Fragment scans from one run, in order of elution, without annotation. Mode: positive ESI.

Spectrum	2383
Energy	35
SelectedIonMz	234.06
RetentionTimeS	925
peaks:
206.11 0.06
216.04 1.00

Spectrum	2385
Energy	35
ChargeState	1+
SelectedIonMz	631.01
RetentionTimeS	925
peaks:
420.95 0.09
438.98 1.00

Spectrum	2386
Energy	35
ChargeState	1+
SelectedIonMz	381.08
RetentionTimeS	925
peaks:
156.08 0.05
161.45 0.07
188.81 0.10
200.94 0.95
202.01 0.31
218.39 0.10
219.06 1.00
250.98 0.11
311.53 0.04
320.84 0.12
322.13 0.05
345.20 0.06
362.76 0.42
366.23 0.05

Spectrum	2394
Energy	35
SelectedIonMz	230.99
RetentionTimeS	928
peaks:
122.79 0.13
134.83 0.12
139.97 0.13
141.96 0.20
142.94 0.40
145.12 0.10
157.21 0.14
185.07 0.21
186.62 0.19
195.06 0.11
202.15 0.23
203.06 0.45
212.06 0.31
213.07 1.00

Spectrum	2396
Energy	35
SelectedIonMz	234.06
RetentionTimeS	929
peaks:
188.01 0.05
206.16 0.07
216.03 1.00

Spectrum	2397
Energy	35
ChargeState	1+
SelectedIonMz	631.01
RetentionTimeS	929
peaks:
421.00 0.08
439.05 1.00

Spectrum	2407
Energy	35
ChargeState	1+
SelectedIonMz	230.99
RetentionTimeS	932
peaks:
127.02 0.19
137.99 0.16
139.85 0.23
141.05 0.20
142.09 0.15
143.06 0.62
170.30 0.11
195.13 0.12
199.84 0.12
201.99 0.13
212.15 0.59
213.05 1.00
214.06 0.11
221.05 0.12

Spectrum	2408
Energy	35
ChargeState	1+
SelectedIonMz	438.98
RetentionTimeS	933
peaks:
332.97 0.08
376.89 0.05
394.02 0.06
395.09 0.11
402.95 0.12
420.91 1.00

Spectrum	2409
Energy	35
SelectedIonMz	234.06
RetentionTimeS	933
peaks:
205.96 0.06
216.03 1.00

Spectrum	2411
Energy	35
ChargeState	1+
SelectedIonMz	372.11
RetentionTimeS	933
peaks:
128.94 0.07
147.01 0.05
174.92 0.31
180.06 0.04
192.92 1.00
210.03 0.43
354.85 0.17

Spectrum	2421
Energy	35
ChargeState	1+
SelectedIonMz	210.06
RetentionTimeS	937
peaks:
174.85 0.06
192.92 1.00

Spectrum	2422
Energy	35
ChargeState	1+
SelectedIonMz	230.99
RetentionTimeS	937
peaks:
70.05 0.21
70.98 0.10
114.01 0.11
139.98 0.25
141.96 0.25
144.64 0.18
153.03 0.11
170.87 0.31
183.01 0.25
193.99 0.15
195.05 0.68
202.34 0.23
211.98 0.23
213.04 1.00

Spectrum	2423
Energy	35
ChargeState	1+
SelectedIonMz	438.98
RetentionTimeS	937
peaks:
332.96 0.08
376.97 0.05
394.03 0.06
395.01 0.09
403.05 0.10
420.91 1.00

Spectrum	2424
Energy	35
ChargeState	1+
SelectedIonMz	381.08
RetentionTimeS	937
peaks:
200.95 0.84
202.05 0.22
218.94 1.00
250.86 0.05
363.11 0.35

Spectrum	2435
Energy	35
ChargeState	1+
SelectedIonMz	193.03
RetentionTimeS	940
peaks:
146.82 0.06
174.82 1.00

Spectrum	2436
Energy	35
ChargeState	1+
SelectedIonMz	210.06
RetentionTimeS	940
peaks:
174.96 0.07
192.85 1.00

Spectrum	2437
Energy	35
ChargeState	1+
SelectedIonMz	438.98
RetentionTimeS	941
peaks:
333.07 0.08
377.00 0.05
393.98 0.07
395.00 0.07
402.97 0.11
420.95 1.00

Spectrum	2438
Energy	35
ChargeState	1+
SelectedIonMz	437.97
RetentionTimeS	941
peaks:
393.98 1.00
418.98 0.05
420.06 0.05

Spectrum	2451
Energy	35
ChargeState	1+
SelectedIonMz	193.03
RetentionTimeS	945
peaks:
146.92 0.06
174.84 1.00

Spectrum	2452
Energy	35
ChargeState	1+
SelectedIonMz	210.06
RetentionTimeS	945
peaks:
174.88 0.06
192.84 1.00

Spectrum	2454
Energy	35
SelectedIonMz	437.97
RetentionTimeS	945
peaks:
393.99 1.00
418.98 0.06
420.00 0.06

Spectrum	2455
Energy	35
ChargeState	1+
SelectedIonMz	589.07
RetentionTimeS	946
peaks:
276.97 0.14
307.01 0.22
319.07 0.06
336.96 0.12
366.97 0.20
391.06 0.13
396.96 0.25
409.09 0.58
426.98 1.00
570.88 0.08

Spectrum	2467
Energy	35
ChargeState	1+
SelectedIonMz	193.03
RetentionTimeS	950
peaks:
146.95 0.06
174.86 1.00

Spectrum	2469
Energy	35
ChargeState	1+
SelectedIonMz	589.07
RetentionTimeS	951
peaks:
276.91 0.14
307.00 0.22
336.96 0.09
366.93 0.29
391.12 0.10
396.93 0.23
409.01 0.59
426.05 0.05
427.02 1.00
544.05 0.06
570.91 0.06

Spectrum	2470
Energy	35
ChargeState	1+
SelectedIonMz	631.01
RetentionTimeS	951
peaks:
420.86 0.06
439.10 1.00

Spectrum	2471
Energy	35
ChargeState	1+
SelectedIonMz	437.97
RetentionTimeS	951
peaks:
393.96 1.00
419.02 0.05
420.00 0.06

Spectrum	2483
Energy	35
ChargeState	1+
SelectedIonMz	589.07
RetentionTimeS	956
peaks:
277.02 0.12
306.97 0.25
319.04 0.05
336.91 0.10
367.10 0.20
391.04 0.14
396.94 0.28
409.07 0.62
426.98 1.00
544.06 0.04
570.97 0.05

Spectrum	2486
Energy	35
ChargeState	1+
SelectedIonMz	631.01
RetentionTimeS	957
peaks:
420.94 0.06
438.95 1.00

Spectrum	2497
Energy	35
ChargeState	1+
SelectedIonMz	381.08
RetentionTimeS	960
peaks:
200.99 0.73
201.99 0.09
219.00 1.00
234.07 0.07
251.08 0.10
317.01 0.05
322.40 0.08
335.29 0.12
352.36 0.05
362.44 0.08
363.13 0.28

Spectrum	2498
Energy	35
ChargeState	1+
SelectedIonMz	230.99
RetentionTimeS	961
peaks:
71.01 0.12
111.15 0.13
126.98 0.09
140.07 0.08
142.55 0.19
144.03 0.12
169.87 0.21
171.06 0.15
183.06 0.13
194.04 0.20
194.94 0.37
200.20 0.08
212.07 0.72
213.04 1.00

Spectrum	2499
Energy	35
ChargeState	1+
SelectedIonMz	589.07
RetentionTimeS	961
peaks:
276.98 0.13
306.93 0.24
318.97 0.04
336.98 0.09
366.98 0.24
390.99 0.15
396.88 0.26
408.54 0.07
409.17 0.59
426.97 1.00
571.06 0.06

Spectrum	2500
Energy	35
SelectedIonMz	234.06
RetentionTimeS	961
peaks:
173.74 0.05
188.08 0.04
192.05 0.04
205.95 0.09
216.02 1.00

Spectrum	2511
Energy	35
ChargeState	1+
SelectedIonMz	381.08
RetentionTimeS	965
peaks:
156.02 0.06
200.98 0.90
202.01 0.21
218.97 1.00
233.20 0.04
261.14 0.05
319.04 0.08
335.09 0.11
338.32 0.04
351.08 0.06
362.02 0.08
362.89 0.66

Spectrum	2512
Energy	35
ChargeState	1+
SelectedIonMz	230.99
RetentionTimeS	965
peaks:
70.11 0.17
140.03 0.11
142.02 0.10
143.07 0.21
145.02 0.11
159.18 0.11
167.12 0.20
170.98 0.31
183.12 0.19
194.95 0.27
201.72 0.09
202.91 0.24
212.24 0.74
213.14 1.00

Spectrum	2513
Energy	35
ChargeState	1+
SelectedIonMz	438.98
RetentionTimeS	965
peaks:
332.97 0.07
376.98 0.05
394.00 0.07
395.03 0.07
403.03 0.11
420.96 1.00

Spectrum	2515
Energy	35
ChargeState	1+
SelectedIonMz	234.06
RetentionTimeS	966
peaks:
192.07 0.04
206.10 0.06
216.04 1.00

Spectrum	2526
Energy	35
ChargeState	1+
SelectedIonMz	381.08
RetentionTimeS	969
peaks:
188.25 0.06
200.44 0.09
201.05 1.00
202.20 0.05
219.01 0.96
232.64 0.04
269.11 0.04
274.97 0.07
321.07 0.06
325.16 0.08
336.79 0.21
362.89 0.69

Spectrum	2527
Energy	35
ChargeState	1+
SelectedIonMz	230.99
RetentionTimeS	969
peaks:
82.08 0.15
114.85 0.10
126.74 0.16
140.89 0.07
142.93 0.58
150.39 0.09
156.93 0.14
159.08 0.07
183.61 0.12
194.89 0.28
200.97 0.13
203.03 0.12
212.11 0.62
213.12 1.00

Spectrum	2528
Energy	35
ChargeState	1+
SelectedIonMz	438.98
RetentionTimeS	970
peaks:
332.97 0.08
377.05 0.06
393.93 0.05
394.99 0.08
402.97 0.10
420.94 1.00

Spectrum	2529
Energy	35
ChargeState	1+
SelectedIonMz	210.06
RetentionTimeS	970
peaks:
174.84 0.06
192.81 1.00

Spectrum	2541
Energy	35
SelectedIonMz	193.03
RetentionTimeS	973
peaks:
146.83 0.07
174.88 1.00

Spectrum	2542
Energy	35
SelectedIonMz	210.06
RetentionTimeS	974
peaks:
174.88 0.06
192.81 1.00

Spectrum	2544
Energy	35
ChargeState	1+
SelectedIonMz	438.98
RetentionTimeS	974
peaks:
332.95 0.07
376.94 0.05
393.98 0.15
394.98 0.07
403.02 0.10
420.93 1.00

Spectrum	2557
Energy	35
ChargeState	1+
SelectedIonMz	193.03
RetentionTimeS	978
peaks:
146.91 0.07
174.83 1.00

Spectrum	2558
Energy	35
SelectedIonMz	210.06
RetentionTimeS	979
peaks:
174.92 0.06
192.85 1.00

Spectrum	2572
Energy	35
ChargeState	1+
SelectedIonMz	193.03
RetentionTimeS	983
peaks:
146.92 0.07
174.87 1.00

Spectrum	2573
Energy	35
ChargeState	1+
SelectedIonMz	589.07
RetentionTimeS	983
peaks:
277.02 0.11
306.94 0.22
319.04 0.05
336.90 0.09
366.99 0.22
390.99 0.10
396.83 0.20
408.99 0.65
426.96 1.00
544.02 0.05
571.05 0.05

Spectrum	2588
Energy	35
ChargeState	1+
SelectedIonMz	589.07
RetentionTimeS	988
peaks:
276.94 0.13
306.91 0.25
319.01 0.05
336.80 0.10
367.01 0.23
390.93 0.11
397.06 0.20
408.99 0.61
426.05 0.05
426.98 1.00
544.03 0.04
571.06 0.05

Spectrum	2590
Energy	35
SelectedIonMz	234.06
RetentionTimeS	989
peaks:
192.16 0.06
206.10 0.07
216.04 1.00

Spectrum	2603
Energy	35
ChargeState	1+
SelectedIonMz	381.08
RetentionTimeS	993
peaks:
200.91 1.00
201.98 0.11
218.97 0.97
234.83 0.07
270.19 0.04
275.15 0.12
277.07 0.10
290.37 0.05
291.18 0.07
319.02 0.05
336.88 0.19
345.03 0.23
362.32 0.29
363.03 0.82

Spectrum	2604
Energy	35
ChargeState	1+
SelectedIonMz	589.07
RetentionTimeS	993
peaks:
276.98 0.13
306.97 0.27
337.00 0.08
366.94 0.25
391.02 0.15
396.95 0.25
408.99 0.71
427.07 1.00
544.03 0.04
570.99 0.09

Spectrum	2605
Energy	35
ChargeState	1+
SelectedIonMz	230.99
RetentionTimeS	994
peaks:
124.89 0.11
140.07 0.19
142.18 0.19
143.06 0.44
144.80 0.12
152.96 0.13
170.88 0.15
182.94 0.13
183.96 0.12
188.93 0.14
194.09 0.13
195.06 0.36
212.34 0.53
213.02 1.00

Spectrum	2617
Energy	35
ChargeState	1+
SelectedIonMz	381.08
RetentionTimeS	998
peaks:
200.87 0.59
219.07 0.81
251.06 0.09
254.21 0.10
274.84 0.13
337.15 0.14
345.07 0.13
362.91 1.00

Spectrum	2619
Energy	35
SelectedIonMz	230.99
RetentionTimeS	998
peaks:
126.94 0.23
141.04 0.25
142.01 0.19
142.92 0.42
145.16 0.28
147.95 0.14
152.93 0.15
158.97 0.14
182.95 0.21
184.94 0.21
194.95 0.54
203.06 0.17
212.01 0.41
213.08 1.00

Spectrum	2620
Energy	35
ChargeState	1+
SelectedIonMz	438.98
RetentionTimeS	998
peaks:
332.96 0.08
377.00 0.04
394.08 0.09
395.01 0.07
403.01 0.10
420.93 1.00

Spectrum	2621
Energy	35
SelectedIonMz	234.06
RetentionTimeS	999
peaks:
188.08 0.04
192.16 0.05
206.04 0.07
216.09 1.00

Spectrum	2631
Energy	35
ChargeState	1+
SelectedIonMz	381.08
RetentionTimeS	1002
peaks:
200.97 0.52
202.03 0.04
219.02 0.55
265.35 0.04
275.09 0.14
277.03 0.05
290.78 0.07
321.26 0.06
332.99 0.04
336.19 0.05
337.12 0.06
363.01 1.00

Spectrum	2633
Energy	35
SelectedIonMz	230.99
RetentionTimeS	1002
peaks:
69.83 0.17
126.94 0.32
141.83 0.29
142.97 0.54
152.90 0.17
165.02 0.19
171.09 0.16
183.10 0.25
185.00 0.16
189.13 0.18
194.31 0.22
195.13 0.34
211.92 0.39
213.02 1.00

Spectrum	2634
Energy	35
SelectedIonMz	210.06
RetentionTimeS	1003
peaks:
174.91 0.05
192.84 1.00

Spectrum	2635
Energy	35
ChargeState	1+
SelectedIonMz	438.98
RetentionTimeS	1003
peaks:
333.00 0.08
376.95 0.05
393.98 0.10
395.06 0.07
402.94 0.11
420.94 1.00

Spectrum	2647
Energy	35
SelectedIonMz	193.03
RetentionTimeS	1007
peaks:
146.91 0.07
174.85 1.00

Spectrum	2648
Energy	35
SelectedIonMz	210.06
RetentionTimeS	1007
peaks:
174.91 0.06
192.84 1.00

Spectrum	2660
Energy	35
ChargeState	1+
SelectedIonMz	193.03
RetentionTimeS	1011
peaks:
146.82 0.08
174.84 1.00

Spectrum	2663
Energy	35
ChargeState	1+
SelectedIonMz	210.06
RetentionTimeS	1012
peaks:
174.90 0.05
192.84 1.00

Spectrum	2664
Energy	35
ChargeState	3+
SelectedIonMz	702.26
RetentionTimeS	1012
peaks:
459.47 0.53
465.11 0.19
520.96 1.00
557.54 0.16
653.13 0.28
685.33 0.63

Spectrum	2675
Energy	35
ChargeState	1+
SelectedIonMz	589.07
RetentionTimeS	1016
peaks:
276.99 0.12
306.87 0.19
318.96 0.05
336.91 0.10
366.98 0.24
391.01 0.12
397.01 0.19
409.03 0.63
427.01 1.00
571.09 0.07

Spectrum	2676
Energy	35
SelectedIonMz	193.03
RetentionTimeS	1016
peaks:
146.85 0.09
174.87 1.00

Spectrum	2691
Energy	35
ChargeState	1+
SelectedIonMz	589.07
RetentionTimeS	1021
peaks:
276.94 0.14
306.91 0.22
319.01 0.04
337.03 0.09
366.91 0.26
391.00 0.14
396.93 0.25
409.10 0.63
427.08 1.00
544.10 0.05
570.96 0.08

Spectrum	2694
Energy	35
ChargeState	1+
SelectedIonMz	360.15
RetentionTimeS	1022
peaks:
162.83 0.21
214.16 0.09
235.18 0.14
246.13 0.08
254.91 0.11
271.09 0.30
289.82 0.07
301.18 0.07
307.95 0.12
315.16 0.07
325.17 0.30
325.96 1.00
343.16 0.84
343.93 0.66

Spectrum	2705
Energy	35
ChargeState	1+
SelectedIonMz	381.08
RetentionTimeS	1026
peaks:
200.94 0.89
218.99 1.00
254.47 0.05
275.05 0.06
318.89 0.07
322.40 0.04
325.67 0.06
335.16 0.05
337.02 0.14
344.90 0.25
362.95 1.00

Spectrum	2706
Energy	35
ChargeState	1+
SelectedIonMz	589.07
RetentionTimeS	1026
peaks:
276.92 0.12
306.97 0.21
336.79 0.06
367.00 0.20
391.06 0.12
397.00 0.21
408.30 0.04
409.07 0.54
426.96 1.00
571.07 0.06

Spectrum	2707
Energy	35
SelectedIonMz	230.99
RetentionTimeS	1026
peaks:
127.00 0.21
142.04 0.20
143.02 0.27
144.11 0.15
158.89 0.14
171.00 0.13
175.43 0.11
182.98 0.26
194.08 0.14
195.05 0.37
202.01 0.09
202.97 0.36
212.07 0.48
213.02 1.00

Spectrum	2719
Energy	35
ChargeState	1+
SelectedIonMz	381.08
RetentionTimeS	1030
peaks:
189.02 0.06
200.89 0.56
201.89 0.05
219.06 0.65
275.22 0.08
285.04 0.06
318.94 0.12
320.99 0.07
336.88 0.11
345.00 0.10
362.95 1.00

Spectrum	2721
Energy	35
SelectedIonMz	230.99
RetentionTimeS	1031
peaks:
110.10 0.10
140.11 0.11
140.94 0.18
142.01 0.32
143.03 0.57
144.08 0.11
170.93 0.16
182.88 0.31
185.08 0.28
194.99 0.23
201.98 0.10
203.05 0.20
212.10 0.47
213.05 1.00

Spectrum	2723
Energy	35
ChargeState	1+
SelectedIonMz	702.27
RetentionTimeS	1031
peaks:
360.09 1.00
431.46 0.73
520.93 0.54

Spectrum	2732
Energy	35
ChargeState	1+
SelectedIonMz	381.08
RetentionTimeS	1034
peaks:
144.07 0.06
189.07 0.05
200.98 0.96
219.01 0.94
275.07 0.11
291.04 0.05
299.53 0.09
318.84 0.08
321.04 0.17
336.98 0.08
345.22 0.07
353.25 0.04
362.96 1.00

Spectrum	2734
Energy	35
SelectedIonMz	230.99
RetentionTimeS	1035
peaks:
125.92 0.15
126.87 0.13
140.03 0.11
142.04 0.15
142.92 0.44
166.11 0.30
170.94 0.10
182.21 0.17
193.90 0.14
195.04 0.13
202.06 0.23
203.11 0.25
212.09 0.95
212.98 1.00

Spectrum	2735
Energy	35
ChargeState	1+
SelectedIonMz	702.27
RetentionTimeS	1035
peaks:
431.26 0.49
433.42 1.00
531.18 0.94
657.63 0.54

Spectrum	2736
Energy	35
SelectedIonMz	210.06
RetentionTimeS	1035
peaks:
174.96 0.06
192.79 1.00

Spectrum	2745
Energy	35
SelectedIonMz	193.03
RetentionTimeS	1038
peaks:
146.90 0.10
165.04 0.05
174.95 1.00

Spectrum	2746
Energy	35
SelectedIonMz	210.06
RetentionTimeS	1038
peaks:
174.96 0.06
192.83 1.00

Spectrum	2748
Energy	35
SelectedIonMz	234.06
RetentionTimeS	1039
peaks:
174.02 0.04
188.02 0.04
206.14 0.08
216.03 1.00

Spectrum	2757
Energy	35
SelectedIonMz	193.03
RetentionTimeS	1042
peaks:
146.94 0.09
174.91 1.00

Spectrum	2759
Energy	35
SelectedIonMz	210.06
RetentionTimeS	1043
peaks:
174.85 0.06
192.86 1.00

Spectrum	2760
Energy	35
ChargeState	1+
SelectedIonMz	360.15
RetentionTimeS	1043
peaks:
199.02 0.17
235.05 0.11
254.76 0.12
271.13 0.34
273.14 0.11
277.77 0.09
289.62 0.09
290.31 0.08
307.87 0.20
319.05 0.06
325.25 0.28
326.04 1.00
343.06 0.75
343.82 0.59

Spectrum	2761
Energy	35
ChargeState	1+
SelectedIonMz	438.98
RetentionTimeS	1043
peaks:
332.96 0.09
377.04 0.05
393.85 0.07
395.07 0.08
402.97 0.10
420.95 1.00

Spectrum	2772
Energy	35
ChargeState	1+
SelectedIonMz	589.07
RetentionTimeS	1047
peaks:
277.04 0.13
306.90 0.23
319.02 0.06
336.86 0.09
366.99 0.23
391.05 0.12
397.02 0.22
409.00 0.58
426.95 1.00
570.93 0.06

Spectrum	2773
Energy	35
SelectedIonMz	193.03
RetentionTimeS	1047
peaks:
146.93 0.09
164.86 0.05
174.88 1.00

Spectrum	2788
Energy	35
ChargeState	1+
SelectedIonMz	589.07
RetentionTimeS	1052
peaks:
276.95 0.12
307.07 0.22
318.93 0.05
336.99 0.07
367.04 0.23
391.03 0.12
397.01 0.25
408.42 0.05
409.05 0.60
427.04 1.00
571.01 0.07

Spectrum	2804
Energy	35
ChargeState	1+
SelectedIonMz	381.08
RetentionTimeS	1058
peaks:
201.00 1.00
201.99 0.10
209.27 0.05
218.88 0.91
223.13 0.11
277.03 0.04
289.08 0.06
292.89 0.06
320.58 0.20
321.39 0.08
335.10 0.05
337.20 0.04
362.14 0.09
362.94 0.55

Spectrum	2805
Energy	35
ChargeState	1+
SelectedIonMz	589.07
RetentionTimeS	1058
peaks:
277.06 0.14
306.98 0.25
318.96 0.04
336.95 0.10
367.00 0.22
391.11 0.11
396.90 0.24
409.09 0.62
427.03 1.00
571.00 0.05

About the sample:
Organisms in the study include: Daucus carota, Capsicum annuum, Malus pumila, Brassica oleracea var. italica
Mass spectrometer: LTQ-FT (Thermo Fisher Scientific)
Sample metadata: isolate: KDRI2022_SE62_KP011; tissue: peeled fruit; organism: Citrus sinensis
Data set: LC-MS analysis of 15 vegetables and fruits
